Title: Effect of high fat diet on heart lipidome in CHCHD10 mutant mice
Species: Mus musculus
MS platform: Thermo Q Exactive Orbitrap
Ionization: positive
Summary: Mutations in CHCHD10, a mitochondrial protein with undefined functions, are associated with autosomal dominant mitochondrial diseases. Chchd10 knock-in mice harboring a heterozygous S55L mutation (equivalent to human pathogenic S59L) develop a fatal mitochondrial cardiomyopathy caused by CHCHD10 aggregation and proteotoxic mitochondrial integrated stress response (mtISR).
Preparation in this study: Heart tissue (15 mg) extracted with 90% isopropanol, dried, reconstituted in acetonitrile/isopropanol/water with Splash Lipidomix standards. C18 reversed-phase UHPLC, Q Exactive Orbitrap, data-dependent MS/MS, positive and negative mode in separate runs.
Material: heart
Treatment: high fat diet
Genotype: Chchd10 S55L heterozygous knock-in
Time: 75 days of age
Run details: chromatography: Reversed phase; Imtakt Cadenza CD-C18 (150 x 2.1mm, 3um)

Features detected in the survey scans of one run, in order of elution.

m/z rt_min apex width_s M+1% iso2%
811.483 13.98 3.5e5 11 54 16
790.558 14.00 2.5e6 13 44 -
795.513 14.00 2.4e6 13 49 13
339.289 14.00 1.6e6 13 26 3
773.531 14.00 1.4e6 13 47 14
817.495 14.00 9.1e5 12 47 -
337.273 14.02 1.4e6 13 23 -
494.565 14.02 2.8e5 13 34 -
763.509 14.06 4.0e5 13 - -
809.515 14.08 1.4e6 14 34 -
851.247 14.08 3.2e5 6 - -
852.475 14.08 2.8e5 6 - -
827.598 14.10 3.4e5 8 - -
874.555 14.10 2.2e5 11 - -
723.539 14.13 4.7e6 10 42 12
808.511 14.13 3.3e6 12 - -
776.517 14.13 1.0e6 12 - -
728.522 14.13 9.6e5 14 23 -
911.514 14.13 7.8e5 9 - -
988.527 14.13 4.4e5 5 - -
973.506 14.15 6.2e5 5 - -
842.059 14.17 1.7e6 10 52 -
705.552 14.17 8.1e5 14 - -
434.760 14.17 7.3e5 13 - -
857.514 14.17 7.3e5 9 - -
850.540 14.17 3.0e5 6 - -
920.538 14.19 3.1e6 14 54 -
985.675 14.19 1.3e6 16 75 -
874.604 14.19 9.1e5 19 - -
768.553 14.19 7.6e5 15 - -
777.522 14.19 5.6e5 9 - -
853.051 14.21 4.8e6 10 18 -
704.521 14.21 1.9e6 27 39 -
939.531 14.21 1.1e6 17 - -
914.520 14.21 9.1e5 16 - -
932.494 14.21 5.8e5 14 - -
884.032 14.21 5.5e5 7 - -
841.555 14.23 9.8e5 10 - -
849.542 14.23 8.7e5 10 112 -
856.509 14.23 8.3e5 15 - -
435.263 14.23 3.5e5 10 - -
834.526 14.25 4.4e6 13 52 22
910.507 14.25 1.1e6 15 - -
950.523 14.25 6.2e5 16 - -
953.502 14.27 1.6e6 15 52 -
915.525 14.27 7.0e5 12 - -
989.536 14.27 5.2e5 17 - -
388.341 14.29 7.0e5 105 - -
826.592 14.29 5.8e5 33 44 -
912.512 14.29 5.2e5 20 - -
861.539 14.31 1.3e6 21 32 -
976.762 14.31 4.6e5 10 - -
875.610 14.31 4.6e5 19 - -
758.471 14.31 3.8e5 7 - -
793.556 14.31 3.2e5 8 - -
769.552 14.31 2.8e5 8 - -
736.491 14.33 9.9e5 10 40 -
972.501 14.33 4.4e5 7 - -
773.531 14.33 3.1e5 8 - -
888.621 14.35 1.1e6 23 90 -
774.566 14.35 4.9e5 15 61 -
1039.481 14.35 4.2e5 8 - -
788.557 14.35 3.5e5 8 - -
791.563 14.35 3.2e5 6 - -
903.495 14.37 1.6e6 11 54 -
818.509 14.37 6.5e5 18 57 -
824.580 14.37 3.0e5 14 - -
859.530 14.39 5.2e6 12 67 -
802.534 14.39 1.8e6 23 58 -
897.485 14.39 1.0e6 13 69 -
623.502 14.41 3.2e5 13 - -
965.463 14.41 2.8e5 8 - -
727.574 14.42 3.9e5 16 39 -
817.495 14.44 3.0e5 11 - -
812.520 14.46 4.0e6 12 54 -
738.506 14.46 8.2e5 12 61 18
737.578 14.46 2.5e5 11 24 -
991.481 14.46 2.5e5 13 - -
783.565 14.48 9.5e5 20 36 -
802.592 14.48 4.3e5 19 - -
834.497 14.48 4.3e5 5 - -
739.374 14.48 2.5e5 11 44 -
930.604 14.50 6.7e5 13 51 -
624.482 14.50 4.0e5 12 - -
911.510 14.50 3.2e5 14 - -
941.467 14.50 2.6e5 13 76 44
416.373 14.50 2.4e5 24 - -
850.594 14.50 2.3e5 8 59 -
929.511 14.52 2.0e6 14 59 19
923.499 14.52 1.5e6 13 57 23
784.486 14.52 1.1e6 12 55 -
770.511 14.52 6.3e5 11 46 8
945.484 14.52 4.1e5 14 60 30
840.574 14.52 3.9e5 12 52 -
339.289 14.52 3.6e5 20 - -
1014.489 14.52 3.6e5 15 - -
826.534 14.54 2.4e6 13 51 -
800.460 14.54 2.9e5 11 43 -
888.556 14.54 2.6e5 12 - -
762.541 14.56 8.1e5 13 52 13
842.507 14.56 6.0e5 12 60 -
906.598 14.56 5.6e5 11 52 -
997.497 14.56 2.2e5 12 - -
880.583 14.58 3.8e6 12 52 22
752.518 14.58 2.6e6 12 44 -
768.493 14.58 6.3e5 12 49 -
790.570 14.58 2.2e5 14 - -
834.598 14.62 3.2e5 14 79 21
837.496 14.62 3.2e5 13 50 -
393.297 14.62 2.4e5 22 - -
651.533 14.64 3.9e5 17 42 -
688.490 14.64 2.5e5 19 47 -
928.589 14.66 5.6e5 20 58 -
933.545 14.66 3.2e5 13 58 -
838.537 14.68 3.4e5 14 48 -
429.372 14.70 3.2e6 12 35 6
879.494 14.74 6.9e5 9 - -
835.530 14.76 2.3e6 14 59 -
784.512 14.76 1.8e6 13 46 14
814.533 14.76 1.1e6 11 66 -
689.557 14.76 2.4e5 13 - -
575.502 14.78 4.4e6 12 42 8
704.522 14.78 3.0e6 13 38 12
857.516 14.78 2.8e6 11 45 -
788.557 14.78 1.2e6 13 - -
873.483 14.78 4.2e5 9 40 -
932.740 14.78 3.3e5 9 - -
613.271 14.78 3.3e5 11 - -
850.606 14.82 6.0e5 17 - -
948.503 14.82 5.0e5 13 - -
687.183 14.82 4.8e5 12 - -
688.180 14.82 4.1e5 9 - -
816.546 14.82 3.9e5 12 - -
894.540 14.82 3.7e5 12 - -
897.543 14.84 1.0e6 12 - -
789.560 14.84 5.7e5 13 - -
738.646 14.84 3.8e5 7 - -
888.510 14.84 3.4e5 8 - -
930.505 14.86 8.5e5 8 - -
961.675 14.86 6.1e5 14 90 -
958.503 14.86 3.2e5 10 - -
829.052 14.88 2.6e6 8 22 -
864.618 14.88 1.1e6 16 68 -
686.181 14.88 7.9e5 15 - -
890.522 14.88 7.6e5 13 57 -
825.538 14.88 7.2e5 9 75 -
837.542 14.88 5.5e5 21 - -
810.527 14.89 2.9e6 10 45 -
896.535 14.89 1.9e6 13 - -
817.560 14.89 1.0e6 9 108 -
886.506 14.89 7.0e5 12 - -
832.507 14.89 6.9e5 12 52 -
1015.485 14.89 5.1e5 14 - -
965.541 14.89 4.9e5 13 - -
926.527 14.89 4.3e5 9 - -
422.761 14.89 4.2e5 12 - -
601.518 14.91 4.9e6 13 49 10
913.526 14.91 4.1e6 15 57 20
806.631 14.91 3.7e6 14 - -
806.691 14.91 9.5e5 12 - -
905.506 14.91 5.2e5 14 - -
809.681 14.91 4.3e5 13 - -
1015.636 14.91 3.3e5 16 - -
864.515 14.91 3.0e5 34 - -
878.573 14.93 5.5e6 14 49 -
861.545 14.93 2.8e6 13 52 18
964.523 14.93 3.8e5 8 - -
851.602 14.93 3.4e5 5 - -
714.506 14.93 2.9e5 12 - -
883.530 14.95 2.7e6 12 52 -
899.502 14.95 3.5e5 7 - -
549.487 14.97 3.2e5 16 - -
786.597 14.97 3.2e5 29 - -
840.547 14.99 4.9e5 14 - -
712.489 14.99 4.0e5 10 - -
713.494 14.99 3.2e5 7 - -
662.946 14.99 2.3e5 19 - -
764.557 15.01 2.9e6 12 49 -
939.541 15.01 8.8e5 15 - -
887.511 15.01 7.1e5 22 - -
752.517 15.01 4.6e5 12 - -
876.623 15.01 3.6e5 3 - -
916.534 15.01 3.3e5 7 - -
482.404 15.01 2.7e5 14 - -
870.539 15.03 1.9e6 13 63 -
599.502 15.03 8.6e5 14 52 -
889.642 15.03 4.0e5 9 - -
890.640 15.03 3.9e5 9 - -
849.461 15.03 2.7e5 14 - -
821.577 15.03 2.5e5 12 - -
802.535 15.05 4.7e6 14 55 -
778.535 15.05 4.2e6 27 47 -
794.507 15.05 1.1e6 15 56 -
647.502 15.05 8.0e5 12 52 -
771.516 15.05 3.9e5 11 - -
807.508 15.05 3.4e5 7 - -
930.458 15.05 2.3e5 7 - -
826.476 15.07 3.1e6 12 55 22
626.214 15.07 1.1e6 18 55 39
894.455 15.07 2.6e5 13 - -
